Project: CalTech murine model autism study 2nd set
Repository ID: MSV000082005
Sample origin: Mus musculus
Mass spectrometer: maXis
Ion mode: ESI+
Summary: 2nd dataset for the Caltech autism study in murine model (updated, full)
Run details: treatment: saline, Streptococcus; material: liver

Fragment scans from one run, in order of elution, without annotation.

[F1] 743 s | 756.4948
| m/z | rel. int. |
|---|---|
| 81.0317 | 1 |
| 87.0441 | 4 |
| 162.9086 | 1 |
| 184.0731 | 6 |
| 200.1232 | 2 |
| 332.8897 | 1 |
| 337.1122 | 2 |
| 409.2841 | 1 |
| 681.4601 | 1 |
| 681.9739 | 1 |
| 683.4450 | 1 |
| 704.4877 | 1 |
| 704.9699 | 2 |
| 705.4641 | 1 |
| 706.5190 | 1 |
| 712.4763 | 1 |
| 733.4865 | 7 |
| 733.9887 | 4 |
| 734.4946 | 1 |
| 735.5018 | 1 |
| 753.8889 | 1 |
| 754.0110 | 13 |
| 754.5267 | 9 |
| 756.4943 | 100 |

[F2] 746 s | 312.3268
| m/z | rel. int. |
|---|---|
| 83.0827 | 7 |
| 96.0895 | 5 |
| 150.0938 | 5 |
| 184.8873 | 6 |
| 200.1209 | 4 |
| 244.8387 | 5 |
| 252.8807 | 5 |
| 266.2071 | 4 |
| 268.3009 | 4 |
| 269.1719 | 4 |
| 270.2732 | 6 |
| 312.3235 | 100 |

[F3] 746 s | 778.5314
| m/z | rel. int. |
|---|---|
| 126.0229 | 13 |
| 184.0760 | 8 |
| 189.1289 | 10 |
| 209.1351 | 14 |
| 210.1527 | 7 |
| 227.1472 | 7 |
| 227.1680 | 7 |
| 229.1419 | 7 |
| 288.1074 | 8 |
| 293.2064 | 8 |
| 295.2014 | 8 |
| 296.1940 | 8 |
| 319.2430 | 9 |
| 328.1578 | 8 |
| 337.2550 | 25 |
| 338.2634 | 13 |
| 393.2437 | 11 |
| 441.2993 | 11 |
| 462.2693 | 100 |
| 463.2679 | 32 |
| 464.2741 | 10 |
| 480.2810 | 30 |
| 498.2884 | 19 |
| 650.4958 | 11 |
| 693.9986 | 8 |
| 742.5120 | 18 |
| 760.5298 | 9 |
| 778.5279 | 11 |

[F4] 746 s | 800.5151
| m/z | rel. int. |
|---|---|
| 81.0317 | 11 |
| 82.9431 | 12 |
| 117.0934 | 13 |
| 140.0731 | 13 |
| 148.0018 | 26 |
| 184.0723 | 31 |
| 227.1436 | 12 |
| 302.2101 | 15 |
| 303.1991 | 11 |
| 330.2191 | 12 |
| 347.9314 | 11 |
| 395.2529 | 39 |
| 473.3003 | 11 |
| 484.2486 | 37 |
| 502.2550 | 29 |
| 520.2634 | 16 |
| 534.8781 | 14 |
| 540.2317 | 17 |
| 543.2743 | 11 |
| 675.4867 | 39 |
| 745.2031 | 13 |
| 756.4879 | 18 |
| 757.0098 | 11 |
| 777.5250 | 11 |
| 782.5317 | 11 |
| 797.2725 | 12 |
| 797.5171 | 11 |
| 800.5139 | 100 |

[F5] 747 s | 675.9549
| m/z | rel. int. |
|---|---|
| 87.0399 | 3 |
| 117.0933 | 6 |
| 131.0353 | 3 |
| 204.9141 | 3 |
| 215.1625 | 4 |
| 235.1718 | 4 |
| 280.1559 | 5 |
| 324.1889 | 3 |
| 334.8755 | 4 |
| 356.2622 | 3 |
| 413.2704 | 4 |
| 427.2639 | 3 |
| 429.2891 | 5 |
| 447.3280 | 4 |
| 467.6701 | 3 |
| 509.9473 | 3 |
| 550.3258 | 3 |
| 623.4128 | 3 |
| 631.4086 | 6 |
| 640.4648 | 4 |
| 652.9485 | 10 |
| 663.4238 | 5 |
| 672.4360 | 6 |
| 672.9760 | 21 |
| 673.4108 | 4 |
| 673.4742 | 29 |
| 673.9760 | 7 |
| 675.9554 | 100 |

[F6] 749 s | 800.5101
| m/z | rel. int. |
|---|---|
| 108.9350 | 5 |
| 126.0233 | 5 |
| 128.0179 | 5 |
| 148.0036 | 27 |
| 184.0695 | 14 |
| 200.1129 | 5 |
| 221.1329 | 4 |
| 259.0558 | 5 |
| 359.2368 | 6 |
| 395.2573 | 10 |
| 418.3130 | 5 |
| 468.6634 | 5 |
| 484.2458 | 17 |
| 502.2617 | 17 |
| 520.2737 | 14 |
| 657.4949 | 6 |
| 658.4879 | 6 |
| 675.4978 | 28 |
| 676.5067 | 12 |
| 720.0000 | 5 |
| 744.4925 | 7 |
| 776.5266 | 5 |
| 784.5032 | 7 |
| 796.4567 | 6 |
| 797.4703 | 9 |
| 798.4719 | 6 |
| 798.8713 | 5 |
| 800.5107 | 100 |

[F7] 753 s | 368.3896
| m/z | rel. int. |
|---|---|
| 95.0868 | 9 |
| 122.0689 | 9 |
| 135.1239 | 9 |
| 144.1342 | 10 |
| 162.0491 | 9 |
| 167.1496 | 16 |
| 184.0735 | 9 |
| 198.8606 | 8 |
| 204.0910 | 10 |
| 208.8860 | 6 |
| 221.1212 | 9 |
| 224.9867 | 10 |
| 282.8253 | 9 |
| 298.7667 | 12 |
| 299.1357 | 7 |
| 314.3109 | 12 |
| 321.2137 | 14 |
| 324.3671 | 8 |
| 325.1783 | 8 |
| 329.0912 | 10 |
| 329.1498 | 9 |
| 337.7455 | 9 |
| 344.9146 | 9 |
| 361.8976 | 7 |
| 366.1301 | 7 |
| 366.3406 | 7 |
| 366.3733 | 9 |
| 368.3893 | 100 |

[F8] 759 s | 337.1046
| m/z | rel. int. |
|---|---|
| 80.9457 | 11 |
| 81.0680 | 13 |
| 82.9443 | 11 |
| 113.1365 | 8 |
| 114.0930 | 9 |
| 128.1065 | 11 |
| 132.9862 | 11 |
| 184.8882 | 10 |
| 200.9829 | 11 |
| 208.0514 | 8 |
| 228.8951 | 13 |
| 232.8705 | 6 |
| 241.1615 | 8 |
| 242.8470 | 9 |
| 243.8556 | 11 |
| 263.9427 | 5 |
| 300.8132 | 10 |
| 312.9174 | 8 |
| 335.1353 | 11 |
| 335.2444 | 9 |
| 337.1086 | 100 |

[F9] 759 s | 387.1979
| m/z | rel. int. |
|---|---|
| 80.9465 | 44 |
| 84.0799 | 20 |
| 130.9163 | 11 |
| 133.9715 | 10 |
| 151.0641 | 14 |
| 152.1547 | 15 |
| 159.0804 | 12 |
| 161.0097 | 10 |
| 192.0514 | 10 |
| 194.9799 | 14 |
| 195.0556 | 11 |
| 204.0826 | 23 |
| 206.1062 | 14 |
| 209.1034 | 15 |
| 284.8115 | 12 |
| 307.9260 | 11 |
| 308.9772 | 14 |
| 339.3275 | 11 |
| 341.1946 | 42 |
| 342.0975 | 12 |
| 342.7713 | 10 |
| 343.9858 | 14 |
| 344.2261 | 26 |
| 348.9914 | 14 |
| 385.2177 | 12 |
| 385.2558 | 64 |
| 385.2894 | 25 |
| 387.1978 | 100 |

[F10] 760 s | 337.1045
| m/z | rel. int. |
|---|---|
| 82.9427 | 10 |
| 85.1002 | 13 |
| 115.9641 | 7 |
| 125.0956 | 8 |
| 146.0602 | 7 |
| 153.1638 | 6 |
| 170.0432 | 10 |
| 221.8973 | 8 |
| 240.2239 | 10 |
| 242.8499 | 7 |
| 246.8884 | 6 |
| 251.1433 | 4 |
| 255.2472 | 9 |
| 270.8238 | 5 |
| 272.9286 | 6 |
| 277.0420 | 13 |
| 287.9038 | 7 |
| 289.1238 | 5 |
| 290.0353 | 6 |
| 296.9078 | 11 |
| 314.2427 | 7 |
| 327.9027 | 6 |
| 335.0410 | 9 |
| 335.1325 | 13 |
| 335.3286 | 9 |
| 337.1062 | 100 |

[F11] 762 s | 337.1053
| m/z | rel. int. |
|---|---|
| 90.9774 | 10 |
| 135.1152 | 7 |
| 165.0726 | 9 |
| 179.0882 | 6 |
| 183.1428 | 6 |
| 184.8913 | 15 |
| 185.8879 | 7 |
| 198.1881 | 10 |
| 202.0426 | 9 |
| 209.1359 | 9 |
| 251.9022 | 9 |
| 261.1812 | 7 |
| 264.8453 | 8 |
| 300.8032 | 9 |
| 307.6894 | 9 |
| 320.2790 | 12 |
| 321.3133 | 9 |
| 326.8805 | 9 |
| 335.2136 | 10 |
| 335.2451 | 11 |
| 337.1077 | 100 |

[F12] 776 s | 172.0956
| m/z | rel. int. |
|---|---|
| 127.1105 | 5 |
| 172.0940 | 100 |

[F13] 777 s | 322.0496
| m/z | rel. int. |
|---|---|
| 90.9767 | 9 |
| 153.9802 | 12 |
| 171.0059 | 10 |
| 196.0374 | 7 |
| 202.0037 | 7 |
| 227.9850 | 7 |
| 230.0015 | 15 |
| 232.9615 | 7 |
| 254.8726 | 8 |
| 256.8904 | 7 |
| 260.0107 | 16 |
| 261.9871 | 12 |
| 277.9135 | 5 |
| 278.0242 | 16 |
| 286.8642 | 8 |
| 290.0267 | 14 |
| 293.1375 | 8 |
| 308.0360 | 38 |
| 320.1076 | 8 |
| 322.0518 | 100 |

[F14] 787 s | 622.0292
| m/z | rel. int. |
|---|---|
| 145.0843 | 2 |
| 156.9511 | 2 |
| 184.8891 | 2 |
| 197.9013 | 3 |
| 211.0126 | 2 |
| 212.9778 | 2 |
| 246.9269 | 2 |
| 247.9343 | 5 |
| 252.8838 | 2 |
| 282.8213 | 2 |
| 282.8973 | 2 |
| 287.9462 | 5 |
| 331.9535 | 3 |
| 340.8151 | 2 |
| 349.9215 | 2 |
| 351.9558 | 6 |
| 414.0063 | 2 |
| 457.2865 | 2 |
| 477.9961 | 3 |
| 532.3370 | 3 |
| 540.0052 | 6 |
| 540.8788 | 2 |
| 577.8794 | 2 |
| 612.4241 | 2 |
| 618.6337 | 3 |
| 619.3689 | 17 |
| 620.3695 | 4 |
| 622.0281 | 100 |

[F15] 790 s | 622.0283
| m/z | rel. int. |
|---|---|
| 116.9818 | 3 |
| 168.0024 | 3 |
| 190.9166 | 4 |
| 204.9731 | 3 |
| 205.9883 | 3 |
| 246.9245 | 4 |
| 284.8124 | 3 |
| 288.9310 | 3 |
| 290.9211 | 3 |
| 311.3057 | 3 |
| 314.9873 | 3 |
| 329.9678 | 3 |
| 350.9502 | 4 |
| 373.9634 | 4 |
| 391.9702 | 3 |
| 393.9727 | 5 |
| 395.9722 | 3 |
| 398.1962 | 3 |
| 455.9874 | 6 |
| 475.9994 | 3 |
| 477.9953 | 5 |
| 540.0100 | 9 |
| 557.9799 | 3 |
| 560.0153 | 3 |
| 610.5349 | 3 |
| 619.3678 | 21 |
| 620.3679 | 4 |
| 622.0255 | 100 |

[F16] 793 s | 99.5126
| m/z | rel. int. |
|---|---|
| 74.9380 | 4 |
| 88.0040 | 17 |
| 96.0080 | 5 |
| 97.0096 | 100 |
| 98.0076 | 12 |

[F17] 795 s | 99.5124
| m/z | rel. int. |
|---|---|
| 74.9375 | 3 |
| 75.9323 | 2 |
| 87.0071 | 2 |
| 88.0038 | 22 |
| 89.0006 | 5 |
| 92.9495 | 8 |
| 93.0040 | 2 |
| 97.0094 | 100 |
| 97.8982 | 2 |
| 98.0076 | 21 |

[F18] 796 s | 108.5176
| m/z | rel. int. |
|---|---|
| 87.0056 | 15 |
| 88.0048 | 19 |
| 88.9946 | 12 |
| 89.0915 | 14 |
| 91.0060 | 12 |
| 96.0100 | 16 |
| 97.0090 | 44 |
| 97.9071 | 7 |
| 97.9964 | 13 |
| 98.0139 | 100 |
| 98.0820 | 5 |
| 106.0106 | 12 |
| 106.0278 | 14 |
| 106.1270 | 11 |

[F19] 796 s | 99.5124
| m/z | rel. int. |
|---|---|
| 88.0043 | 42 |
| 89.9508 | 4 |
| 92.9463 | 4 |
| 96.0078 | 9 |
| 97.0101 | 100 |
| 98.0082 | 19 |

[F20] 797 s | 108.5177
| m/z | rel. int. |
|---|---|
| 78.9978 | 6 |
| 82.9821 | 7 |
| 85.0047 | 6 |
| 86.9894 | 5 |
| 87.0051 | 16 |
| 88.0037 | 20 |
| 96.0078 | 14 |
| 97.0107 | 27 |
| 98.0134 | 100 |
| 98.9515 | 5 |
| 105.0141 | 6 |
| 106.0144 | 22 |
| 107.0008 | 6 |

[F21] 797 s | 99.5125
| m/z | rel. int. |
|---|---|
| 79.0003 | 18 |
| 87.0038 | 6 |
| 88.0041 | 48 |
| 92.9473 | 3 |
| 95.9649 | 7 |
| 97.0100 | 100 |
| 97.1329 | 6 |
| 98.0072 | 15 |

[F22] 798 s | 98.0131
| m/z | rel. int. |
|---|---|
| 83.9962 | 65 |
| 87.0058 | 57 |
| 88.0051 | 100 |
| 89.0107 | 31 |
| 95.0134 | 61 |
| 96.0128 | 61 |
| 98.0161 | 43 |

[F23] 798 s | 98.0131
| m/z | rel. int. |
|---|---|
| 78.9977 | 35 |
| 86.0019 | 25 |
| 88.0037 | 75 |
| 96.0123 | 73 |
| 98.0123 | 100 |

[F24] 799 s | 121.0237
| m/z | rel. int. |
|---|---|
| 77.9394 | 58 |
| 80.9286 | 76 |
| 97.0069 | 97 |
| 100.9471 | 48 |
| 106.0139 | 100 |
| 115.9636 | 55 |
| 118.0191 | 79 |

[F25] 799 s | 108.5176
| m/z | rel. int. |
|---|---|
| 74.9356 | 11 |
| 77.9981 | 16 |
| 84.0056 | 14 |
| 86.0077 | 12 |
| 87.0057 | 52 |
| 88.1194 | 5 |
| 88.9083 | 6 |
| 90.9476 | 8 |
| 95.0153 | 13 |
| 95.9493 | 10 |
| 96.0082 | 87 |
| 97.0101 | 37 |
| 98.0117 | 100 |
| 101.0279 | 11 |
| 102.0140 | 17 |
| 105.0143 | 20 |
| 105.0282 | 29 |
| 106.0156 | 13 |

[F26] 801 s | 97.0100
| m/z | rel. int. |
|---|---|
| 82.9970 | 26 |
| 87.0036 | 100 |

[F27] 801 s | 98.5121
| m/z | rel. int. |
|---|---|
| 77.9973 | 5 |
| 82.9953 | 8 |
| 86.0127 | 8 |
| 87.0051 | 69 |
| 87.0762 | 5 |
| 88.0037 | 4 |
| 88.0247 | 10 |
| 89.0131 | 10 |
| 90.9476 | 9 |
| 92.9487 | 5 |
| 94.9412 | 2 |
| 96.0090 | 100 |
| 97.0083 | 13 |

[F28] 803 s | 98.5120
| m/z | rel. int. |
|---|---|
| 77.9987 | 4 |
| 79.0181 | 3 |
| 86.0055 | 3 |
| 86.8941 | 3 |
| 87.0039 | 62 |
| 88.0040 | 8 |
| 90.9461 | 8 |
| 94.0107 | 4 |
| 95.0120 | 4 |
| 95.8766 | 5 |
| 96.0097 | 100 |
| 97.0086 | 28 |

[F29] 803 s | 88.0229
| m/z | rel. int. |
|---|---|
| 77.9982 | 70 |
| 81.9374 | 70 |
| 82.9876 | 80 |
| 83.9961 | 75 |
| 86.0057 | 100 |

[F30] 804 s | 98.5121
| m/z | rel. int. |
|---|---|
| 76.0639 | 3 |
| 77.0019 | 4 |
| 77.9998 | 12 |
| 86.0048 | 3 |
| 87.0040 | 100 |
| 88.0040 | 8 |
| 90.9467 | 6 |
| 95.0121 | 3 |
| 96.0093 | 59 |
| 96.0903 | 3 |
| 97.0113 | 18 |

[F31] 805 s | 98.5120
| m/z | rel. int. |
|---|---|
| 77.9990 | 7 |
| 82.0150 | 3 |
| 87.0042 | 81 |
| 87.0555 | 5 |
| 88.0014 | 4 |
| 88.9490 | 3 |
| 90.9444 | 11 |
| 95.0077 | 4 |
| 96.0098 | 100 |
| 97.0081 | 15 |

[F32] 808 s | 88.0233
| m/z | rel. int. |
|---|---|
| 86.0075 | 100 |

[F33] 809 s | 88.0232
| m/z | rel. int. |
|---|---|
| 84.0160 | 50 |
| 86.0041 | 100 |

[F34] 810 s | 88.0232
| m/z | rel. int. |
|---|---|
| 77.9969 | 57 |
| 78.0227 | 76 |
| 86.0084 | 100 |
| 88.0253 | 48 |

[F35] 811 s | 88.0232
| m/z | rel. int. |
|---|---|
| 86.0088 | 100 |
| 86.5048 | 31 |

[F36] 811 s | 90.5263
| m/z | rel. int. |
|---|---|
| 79.0171 | 29 |
| 87.0040 | 100 |
| 88.0032 | 26 |
| 88.0236 | 66 |

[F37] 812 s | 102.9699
| m/z | rel. int. |
|---|---|
| 78.8898 | 3 |
| 79.0178 | 31 |
| 84.9325 | 2 |
| 87.8974 | 2 |
| 87.9698 | 2 |
| 88.0237 | 100 |
| 91.0243 | 4 |
| 96.9980 | 2 |
| 97.0285 | 65 |
| 100.0306 | 7 |

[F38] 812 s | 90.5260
| m/z | rel. int. |
|---|---|
| 77.9986 | 14 |
| 79.0048 | 8 |
| 87.0045 | 100 |
| 88.0025 | 6 |
| 88.0234 | 35 |

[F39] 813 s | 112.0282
| m/z | rel. int. |
|---|---|
| 75.0469 | 4 |
| 79.0173 | 2 |
| 80.0013 | 2 |
| 84.0134 | 2 |
| 84.1000 | 2 |
| 87.0031 | 2 |
| 88.0017 | 3 |
| 88.0196 | 3 |
| 89.0023 | 3 |
| 90.0158 | 2 |
| 93.0212 | 40 |
| 97.0102 | 19 |
| 97.0299 | 3 |
| 98.0092 | 4 |
| 99.0199 | 20 |
| 100.0115 | 11 |
| 106.0140 | 15 |
| 107.0140 | 4 |
| 108.0271 | 2 |
| 108.8811 | 2 |
| 109.0207 | 7 |
| 109.0386 | 3 |
| 110.0175 | 4 |
| 112.0290 | 100 |

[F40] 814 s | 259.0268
| m/z | rel. int. |
|---|---|
| 112.9913 | 20 |
| 115.9539 | 7 |
| 131.0024 | 35 |
| 145.0636 | 9 |
| 146.9932 | 9 |
| 149.0135 | 33 |
| 166.9288 | 6 |
| 166.9751 | 7 |
| 167.0259 | 43 |
| 168.9742 | 6 |
| 182.9957 | 7 |
| 184.9902 | 54 |
| 190.9839 | 9 |
| 197.0514 | 10 |
| 202.9977 | 6 |
| 204.9975 | 11 |
| 217.9143 | 10 |
| 219.8993 | 4 |
| 223.0486 | 100 |
| 224.0551 | 7 |
| 230.9507 | 11 |
| 237.9000 | 7 |
| 239.0453 | 30 |
| 243.0636 | 15 |
| 251.1413 | 10 |
| 252.9118 | 6 |
| 256.0789 | 11 |

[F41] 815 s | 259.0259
| m/z | rel. int. |
|---|---|
| 131.0008 | 26 |
| 148.9867 | 6 |
| 149.0124 | 42 |
| 160.0275 | 7 |
| 166.9826 | 14 |
| 167.0227 | 12 |
| 168.9798 | 9 |
| 177.0037 | 6 |
| 184.9897 | 47 |
| 186.9927 | 15 |
| 191.0103 | 7 |
| 192.9992 | 11 |
| 194.9639 | 8 |
| 203.0003 | 28 |
| 205.0004 | 9 |
| 207.8727 | 6 |
| 217.0578 | 6 |
| 220.9544 | 10 |
| 221.0123 | 9 |
| 222.0016 | 6 |
| 223.0143 | 13 |
| 223.0499 | 100 |
| 224.0509 | 11 |
| 227.0025 | 8 |
| 238.0466 | 6 |
| 239.0085 | 7 |
| 251.8948 | 7 |
| 259.0280 | 42 |

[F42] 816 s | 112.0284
| m/z | rel. int. |
|---|---|
| 78.9986 | 2 |
| 84.0156 | 10 |
| 88.0053 | 9 |
| 88.0236 | 15 |
| 88.0568 | 2 |
| 89.0008 | 5 |
| 90.9470 | 3 |
| 93.0204 | 47 |
| 97.0093 | 11 |
| 97.0281 | 9 |
| 98.0093 | 6 |
| 98.9638 | 2 |
| 99.0198 | 24 |
| 100.0156 | 2 |
| 100.0312 | 3 |
| 102.0249 | 3 |
| 103.0261 | 7 |
| 106.0144 | 7 |
| 106.0284 | 6 |
| 107.0144 | 2 |
| 109.0172 | 5 |
| 112.0280 | 100 |

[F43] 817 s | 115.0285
| m/z | rel. int. |
|---|---|
| 74.9525 | 29 |
| 88.9595 | 23 |
| 90.9281 | 27 |
| 90.9484 | 100 |
| 91.9479 | 45 |
| 92.9480 | 54 |
| 93.0191 | 74 |
| 93.1188 | 47 |
| 95.0160 | 78 |
| 97.0297 | 41 |
| 108.9525 | 36 |
| 109.0473 | 33 |
| 109.0912 | 51 |

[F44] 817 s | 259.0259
| m/z | rel. int. |
|---|---|
| 79.0060 | 10 |
| 112.9891 | 6 |
| 131.0027 | 42 |
| 134.0612 | 6 |
| 137.1270 | 9 |
| 149.0117 | 24 |
| 159.1197 | 6 |
| 164.9674 | 6 |
| 166.9796 | 14 |
| 167.0191 | 15 |
| 174.0224 | 6 |
| 179.8685 | 7 |
| 182.9435 | 6 |
| 184.9852 | 31 |
| 195.0175 | 9 |
| 203.0009 | 21 |
| 204.9658 | 6 |
| 204.9948 | 6 |
| 206.9605 | 6 |
| 210.9262 | 12 |
| 212.9996 | 12 |
| 213.8965 | 7 |
| 216.0016 | 7 |
| 223.0493 | 100 |
| 227.0182 | 6 |
| 237.0369 | 6 |
| 255.9215 | 7 |
| 259.0252 | 37 |

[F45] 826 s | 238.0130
| m/z | rel. int. |
|---|---|
| 84.9581 | 12 |
| 107.9527 | 9 |
| 112.0303 | 16 |
| 115.9568 | 24 |
| 131.0033 | 12 |
| 142.9870 | 13 |
| 146.9744 | 19 |
| 155.0575 | 12 |
| 159.9671 | 10 |
| 163.9778 | 10 |
| 164.9862 | 51 |
| 166.9909 | 10 |
| 177.0111 | 29 |
| 177.9935 | 100 |
| 183.9169 | 9 |
| 185.0360 | 12 |
| 185.9339 | 9 |
| 191.9947 | 9 |
| 193.8896 | 9 |
| 195.0174 | 56 |
| 201.9160 | 10 |
| 208.0052 | 18 |
| 210.0152 | 17 |
| 213.9234 | 24 |
| 231.0501 | 10 |
| 231.9322 | 13 |
| 233.0547 | 13 |
| 236.0569 | 12 |

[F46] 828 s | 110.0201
| m/z | rel. int. |
|---|---|
| 77.0002 | 3 |
| 77.9975 | 8 |
| 82.9977 | 3 |
| 86.0063 | 7 |
| 87.0034 | 100 |
| 87.0562 | 2 |
| 91.0223 | 3 |
| 95.0098 | 5 |
| 96.0090 | 61 |
| 97.0106 | 8 |
| 97.9531 | 2 |
| 98.0163 | 15 |
| 99.0137 | 50 |
| 99.9492 | 2 |
| 100.0171 | 6 |
| 100.0315 | 3 |
| 105.0133 | 7 |
| 106.0107 | 4 |
| 108.0162 | 5 |
| 110.0194 | 10 |

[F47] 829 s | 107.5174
| m/z | rel. int. |
|---|---|
| 84.0147 | 20 |
| 86.0059 | 24 |
| 87.0033 | 45 |
| 93.0199 | 100 |
| 97.9909 | 16 |
| 105.0337 | 39 |

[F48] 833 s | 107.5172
| m/z | rel. int. |
|---|---|
| 86.0067 | 18 |
| 87.0722 | 17 |
| 90.9014 | 9 |
| 93.0208 | 100 |
| 105.0286 | 19 |

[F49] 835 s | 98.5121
| m/z | rel. int. |
|---|---|
| 77.9990 | 6 |
| 82.9982 | 2 |
| 87.0042 | 88 |
| 87.1090 | 2 |
| 90.9422 | 2 |
| 95.9370 | 3 |
| 96.0092 | 100 |

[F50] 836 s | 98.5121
| m/z | rel. int. |
|---|---|
| 77.9986 | 8 |
| 81.9298 | 5 |
| 86.0081 | 4 |
| 86.9750 | 3 |
| 87.0039 | 90 |
| 87.1163 | 4 |
| 90.0060 | 2 |
| 90.9490 | 14 |
| 95.0172 | 3 |
| 95.9506 | 4 |
| 96.0092 | 100 |

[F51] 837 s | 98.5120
| m/z | rel. int. |
|---|---|
| 77.9990 | 8 |
| 86.0050 | 7 |
| 87.0038 | 71 |
| 88.1125 | 3 |
| 90.9474 | 3 |
| 92.0763 | 3 |
| 95.0109 | 3 |
| 96.0095 | 100 |
